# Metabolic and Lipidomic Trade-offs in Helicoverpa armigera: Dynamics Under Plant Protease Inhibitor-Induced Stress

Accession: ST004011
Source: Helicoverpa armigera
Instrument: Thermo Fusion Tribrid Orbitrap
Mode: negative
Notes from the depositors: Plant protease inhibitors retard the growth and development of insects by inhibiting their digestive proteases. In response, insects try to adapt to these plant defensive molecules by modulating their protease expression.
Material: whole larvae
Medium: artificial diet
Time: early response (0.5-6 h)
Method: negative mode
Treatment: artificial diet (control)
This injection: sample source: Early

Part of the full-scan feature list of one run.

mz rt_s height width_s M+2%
925.595 746 4.2e4 37 -
656.540 746 4.0e4 12 32
1102.543 746 4.0e4 22 -
888.679 746 3.7e4 7 -
810.564 746 3.4e4 12 -
734.557 746 3.0e4 11 -
729.593 746 3.0e4 14 -
293.213 746 2.9e4 38 -
626.529 746 2.7e4 16 -
832.651 746 2.7e4 11 -
686.596 746 2.6e4 12 -
894.549 746 2.2e4 22 -
620.563 746 2.1e4 12 -
779.585 746 2.0e4 31 -
1000.511 746 1.9e4 12 -
741.591 746 1.8e4 11 -
737.594 746 1.7e4 14 -
1008.540 746 1.7e4 31 -
633.545 746 1.4e4 11 -
790.545 746 1.2e4 11 -
854.507 746 1.0e4 14 -
1025.530 746 9.1e3 14 -
1104.549 746 8.9e3 17 -
784.587 748 3.2e4 14 -
763.610 748 3.1e4 12 -
395.390 748 2.2e4 12 -
704.562 748 1.8e4 12 -
613.506 748 1.8e4 9 -
696.580 748 1.4e4 28 -
912.639 748 1.2e4 11 -
809.616 748 1.1e4 11 -
840.610 748 9.8e3 32 -
629.493 750 1.4e4 9 -
1005.576 750 1.2e4 21 -
964.554 750 9.1e3 14 -
866.552 751 4.3e4 12 -
934.538 751 2.0e4 16 -
639.522 751 1.6e4 14 -
611.565 751 1.4e4 16 -
1163.749 751 1.1e4 41 -
